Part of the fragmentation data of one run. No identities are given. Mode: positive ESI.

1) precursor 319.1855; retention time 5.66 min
165.089:999 203.104:449 177.089:197 149.094:143 137.094:124 189.089:120 283.165:107 191.104:92 166.093:76 204.109:70 175.110:68 151.072:68 131.084:63 159.114:62 135.078:62 93.069:59 135.115:56 161.094:51

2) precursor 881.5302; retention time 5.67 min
355.259:999 357.274:859 373.269:818 356.262:279 374.272:257 358.277:248 133.084:133 339.264:76 391.279:76 89.059:72 177.109:72 375.280:59 337.248:58 166.088:43 124.079:39 146.092:32 331.257:27 144.075:26

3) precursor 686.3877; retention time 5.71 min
133.082:999 89.058:698 177.107:521 124.077:416 102.065:350 144.073:228 146.089:213 166.085:174 87.042:173 73.027:165 80.053:132 221.132:110 131.067:95 188.098:94 155.095:83 134.085:79 168.102:65 113.057:58

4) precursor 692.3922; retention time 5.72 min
133.082:999 89.058:708 177.107:559 124.077:412 102.065:334 144.073:220 146.090:215 166.085:204 87.042:184 80.053:166 73.027:144 221.132:137 155.095:120 117.089:96 188.098:95 168.102:93 131.066:92 210.110:83

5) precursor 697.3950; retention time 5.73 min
133.082:999 89.058:593 177.107:528 124.077:345 102.065:309 146.090:232 144.073:172 166.085:168 73.027:149 87.042:145 221.132:143 80.053:141 188.098:94 168.103:88 210.110:70 155.095:66 134.086:62 117.088:60

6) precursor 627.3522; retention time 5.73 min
133.082:999 89.058:739 177.107:461 124.077:419 102.065:410 146.089:223 73.027:206 87.042:193 144.073:167 80.053:157 166.086:133 221.132:87 131.066:86 168.102:74 155.095:70 134.086:68 188.097:63 117.088:62

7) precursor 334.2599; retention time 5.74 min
334.260:999 80.047:129 95.083:17 123.077:16 165.085:14 107.084:11 97.098:10 93.067:10 137.090:10 69.068:8 180.095:7 204.024:7 119.081:7 97.062:7 111.078:7 149.090:7 177.084:7 125.092:6

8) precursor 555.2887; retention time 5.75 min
133.081:999 89.057:719 555.289:509 177.104:455 124.075:316 102.063:295 73.027:266 413.221:249 395.212:206 529.193:196 80.052:184 146.088:175 87.042:163 493.172:159 511.181:149 357.264:146 166.083:143 530.194:122

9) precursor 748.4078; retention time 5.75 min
133.081:999 177.105:543 89.057:514 124.076:351 102.064:258 146.088:224 166.083:201 144.072:166 87.041:138 188.096:137 221.129:119 80.052:103 155.093:93 73.026:92 168.100:91 210.108:89 117.087:77 131.066:72

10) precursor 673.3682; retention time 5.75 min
133.081:999 89.057:639 177.105:507 124.076:414 102.064:340 146.088:255 144.071:179 73.026:172 87.041:163 166.083:152 80.052:126 221.129:113 188.096:112 168.100:101 155.093:99 131.065:82 134.084:61 117.087:60

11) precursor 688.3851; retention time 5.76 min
133.081:999 177.105:629 89.057:568 124.076:399 102.064:308 166.083:240 144.071:221 146.088:219 221.129:180 87.041:146 188.096:143 168.100:133 73.026:131 80.052:106 155.093:95 175.088:80 210.107:73 134.084:69

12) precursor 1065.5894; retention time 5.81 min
303.172:999 593.337:262 615.318:254 468.253:185 304.175:180 180.103:124 594.340:112 616.321:93 133.087:59 313.154:49 469.255:47 177.113:26 89.061:26 325.158:25 305.176:24 595.340:21 631.282:18 617.324:18

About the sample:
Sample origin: Homo sapiens
Mass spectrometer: maXis
Method: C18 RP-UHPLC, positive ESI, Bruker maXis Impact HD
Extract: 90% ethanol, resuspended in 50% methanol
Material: feces (swab extract)
Study: feeding study
